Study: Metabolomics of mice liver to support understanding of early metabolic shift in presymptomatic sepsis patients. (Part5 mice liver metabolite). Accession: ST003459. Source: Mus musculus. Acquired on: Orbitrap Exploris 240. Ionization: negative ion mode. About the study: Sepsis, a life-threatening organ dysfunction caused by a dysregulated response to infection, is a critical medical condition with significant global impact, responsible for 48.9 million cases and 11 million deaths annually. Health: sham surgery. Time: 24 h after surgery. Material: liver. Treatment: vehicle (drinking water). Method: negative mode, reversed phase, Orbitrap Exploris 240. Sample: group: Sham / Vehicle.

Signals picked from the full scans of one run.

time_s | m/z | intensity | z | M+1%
392 | 331.939 | 1.2e5 | - | -
392 | 341.968 | 1.0e5 | - | -
392 | 323.907 | 9.1e4 | - | -
392 | 311.882 | 7.1e4 | - | -
392 | 313.879 | 5.7e4 | - | -
392 | 333.936 | 4.0e4 | - | -
393 | 599.274 | 7.6e4 | 2 | 68
393 | 137.024 | 7.1e4 | - | -
393 | 358.198 | 5.1e4 | - | -
394 | 645.347 | 8.6e4 | - | -
394 | 343.199 | 4.3e4 | - | -
394 | 779.388 | 1.9e5 | 2 | 71
394 | 261.864 | 3.3e4 | - | -
395 | 302.151 | 1.2e5 | - | -
395 | 330.204 | 4.4e4 | - | -
396 | 167.928 | 1.9e5 | - | -
396 | 187.007 | 1.5e5 | - | -
396 | 327.135 | 1.3e5 | - | -
396 | 238.875 | 1.1e5 | - | -
396 | 368.036 | 1.0e5 | - | -
396 | 219.863 | 8.8e4 | - | -
396 | 169.925 | 6.8e4 | - | -
396 | 380.062 | 7.3e4 | - | -
396 | 300.193 | 6.3e4 | - | -
396 | 311.159 | 4.6e4 | - | -
396 | 343.096 | 4.0e4 | - | -
396 | 634.834 | 3.7e4 | - | -
396 | 303.926 | 3.6e4 | - | -
397 | 214.926 | 4.1e4 | - | -
397 | 695.792 | 4.0e4 | - | -
398 | 149.887 | 1.8e5 | - | -
398 | 399.273 | 6.9e4 | - | -
398 | 138.907 | 1.3e5 | - | -
398 | 243.890 | 1.3e5 | - | -
398 | 310.857 | 4.8e4 | - | -
399 | 421.137 | 5.6e4 | - | -
399 | 270.971 | 5.4e4 | - | -
400 | 159.066 | 5.5e4 | - | -
400 | 219.951 | 3.5e4 | - | -
401 | 213.915 | 1.2e5 | - | -
401 | 248.903 | 9.4e4 | - | -
401 | 158.908 | 5.9e4 | - | -
401 | 344.183 | 5.3e4 | - | -
401 | 133.907 | 5.2e4 | - | -
401 | 252.916 | 4.2e4 | - | -
402 | 358.198 | 1.8e5 | - | -
402 | 368.036 | 1.2e5 | - | -
402 | 261.124 | 1.0e5 | - | -
402 | 380.062 | 9.6e4 | - | -
402 | 370.033 | 8.4e4 | - | -
402 | 311.159 | 6.9e4 | - | -
402 | 343.096 | 5.7e4 | - | -
402 | 245.887 | 5.5e4 | - | -
402 | 223.902 | 4.8e4 | - | -
402 | 295.112 | 1.5e5 | - | -
402 | 444.196 | 1.2e5 | - | -
402 | 487.108 | 8.5e4 | - | -
402 | 358.181 | 5.6e4 | - | -
402 | 373.115 | 5.0e4 | - | -
403 | 151.884 | 6.0e4 | - | -
404 | 273.146 | 9.8e4 | - | -
404 | 163.929 | 1.0e5 | - | -
404 | 220.896 | 5.4e4 | - | -
404 | 529.213 | 4.9e4 | - | -
405 | 121.029 | 1.1e5 | - | -
405 | 718.362 | 6.6e4 | 2 | 95
406 | 357.128 | 1.1e5 | - | -
406 | 452.238 | 1.0e5 | - | -
406 | 401.241 | 6.7e4 | - | -
406 | 207.012 | 5.7e4 | - | -
406 | 374.222 | 5.7e4 | - | -
406 | 690.800 | 9.1e4 | 2 | 76
406 | 391.149 | 7.9e4 | - | -
406 | 377.080 | 6.5e4 | - | -
406 | 402.021 | 6.2e4 | - | -
406 | 414.046 | 5.4e4 | - | -
407 | 472.242 | 1.7e5 | - | -
407 | 159.066 | 6.5e4 | - | -
407 | 275.906 | 5.3e4 | - | -
407 | 94.917 | 4.4e4 | - | -
407 | 134.914 | 3.5e4 | - | -
407 | 168.989 | 3.2e4 | - | -
408 | 766.413 | 4.8e4 | - | -
408 | 115.076 | 3.4e4 | - | -
408 | 513.255 | 6.9e4 | - | -
408 | 289.934 | 5.7e4 | - | -
409 | 192.993 | 1.9e5 | - | -
409 | 328.224 | 1.7e5 | - | -
409 | 442.217 | 9.2e4 | - | -
409 | 498.294 | 9.1e4 | - | -
409 | 845.955 | 7.5e4 | - | -
409 | 152.978 | 6.0e4 | - | -
409 | 316.167 | 5.9e4 | - | -
409 | 626.770 | 5.6e4 | - | -
410 | 234.924 | 8.4e4 | - | -
410 | 271.065 | 7.1e4 | - | -
410 | 837.458 | 7.0e4 | 2 | 81
410 | 367.013 | 3.8e4 | - | -
411 | 412.050 | 1.7e5 | 1 | 19
411 | 629.802 | 9.4e4 | - | -
411 | 236.979 | 8.3e4 | - | -
411 | 230.140 | 6.4e4 | - | -
411 | 331.036 | 6.1e4 | - | -
411 | 377.041 | 5.9e4 | - | -
411 | 300.193 | 5.7e4 | - | -
411 | 391.149 | 5.3e4 | - | -
411 | 247.119 | 4.5e4 | - | -
411 | 345.143 | 4.0e4 | - | -
411 | 404.017 | 3.6e4 | - | -
412 | 401.240 | 8.5e4 | - | -
412 | 402.021 | 5.9e4 | - | -
412 | 163.897 | 5.6e4 | - | -
412 | 223.902 | 5.1e4 | - | -
412 | 357.948 | 4.7e4 | - | -
412 | 134.895 | 3.7e4 | - | -
412 | 253.919 | 1.2e5 | - | -
412 | 271.929 | 6.5e4 | - | -
412 | 301.914 | 5.9e4 | - | -
412 | 91.912 | 5.8e4 | - | -
413 | 615.315 | 3.4e4 | - | -
414 | 555.265 | 1.5e5 | - | -
414 | 471.207 | 7.4e4 | - | -
414 | 371.230 | 6.8e4 | - | -
414 | 101.981 | 5.9e4 | - | -
414 | 243.135 | 1.3e5 | - | -
414 | 198.114 | 6.6e4 | - | -
414 | 279.112 | 4.7e4 | - | -
414 | 306.131 | 4.4e4 | - | -
414 | 722.345 | 4.0e4 | - | -
415 | 454.267 | 9.7e4 | - | -
416 | 372.214 | 7.2e4 | - | -
416 | 516.286 | 4.7e4 | - | -
416 | 84.991 | 4.1e4 | - | -
416 | 154.974 | 4.1e4 | - | -
416 | 316.167 | 1.8e5 | - | -
416 | 340.224 | 1.6e5 | - | -
416 | 454.217 | 6.2e4 | - | -
416 | 131.071 | 5.4e4 | - | -
416 | 321.044 | 4.6e4 | - | -
416 | 689.822 | 4.6e4 | - | -
416 | 360.196 | 3.4e4 | - | -
416 | 182.009 | 3.3e4 | - | -
417 | 358.198 | 1.9e5 | - | -
417 | 528.287 | 1.3e5 | - | -
417 | 92.920 | 9.4e4 | - | -
417 | 274.166 | 8.9e4 | - | -
417 | 330.203 | 6.8e4 | - | -
417 | 314.209 | 6.1e4 | - | -
417 | 406.198 | 5.0e4 | - | -
417 | 888.005 | 3.7e4 | - | -
418 | 333.178 | 1.0e5 | - | -
418 | 653.801 | 9.5e4 | - | -
418 | 712.347 | 7.5e4 | 2 | 116
418 | 306.159 | 6.1e4 | - | -
418 | 316.187 | 5.8e4 | - | -
418 | 270.182 | 4.8e4 | - | -
418 | 392.168 | 8.7e4 | - | -
418 | 202.108 | 7.6e4 | - | -
418 | 487.306 | 6.1e4 | - | -
418 | 514.325 | 6.0e4 | - | -
418 | 429.236 | 5.1e4 | - | -
418 | 565.322 | 4.9e4 | - | -
418 | 497.335 | 4.4e4 | - | -
418 | 510.312 | 4.4e4 | - | -
419 | 344.219 | 6.9e4 | - | -
419 | 458.212 | 3.7e4 | - | -
420 | 456.233 | 7.8e4 | - | -
420 | 213.113 | 6.9e4 | - | -
420 | 413.277 | 3.5e4 | - | -
420 | 527.270 | 3.4e4 | - | -
420 | 342.240 | 1.6e5 | 1 | 20
420 | 127.076 | 8.8e4 | - | -
420 | 318.192 | 8.2e4 | - | -
420 | 196.025 | 7.5e4 | - | -
420 | 199.043 | 7.2e4 | - | -
420 | 752.335 | 5.9e4 | 2 | 83
420 | 172.098 | 5.5e4 | - | -
421 | 244.985 | 2.1e5 | - | -
421 | 103.040 | 5.4e4 | - | -
421 | 111.082 | 3.3e4 | - | -
421 | 163.040 | 3.2e4 | - | -
422 | 180.989 | 1.2e5 | - | -
422 | 629.363 | 8.7e4 | - | -
422 | 137.024 | 5.3e4 | - | -
422 | 229.108 | 4.8e4 | - | -
422 | 134.895 | 3.8e4 | - | -
422 | 213.873 | 3.3e4 | - | -
423 | 374.212 | 1.8e5 | 1 | 22
423 | 159.916 | 1.1e5 | - | -
423 | 334.036 | 7.0e4 | - | -
423 | 241.054 | 4.0e4 | - | -
423 | 660.808 | 3.5e4 | - | -
424 | 157.087 | 4.6e4 | - | -
424 | 271.893 | 4.2e4 | - | -
424 | 557.331 | 3.6e4 | - | -
424 | 182.989 | 7.9e4 | - | -
424 | 487.306 | 6.5e4 | - | -
424 | 561.254 | 5.0e4 | - | -
424 | 565.322 | 5.0e4 | - | -
424 | 497.335 | 4.4e4 | - | -
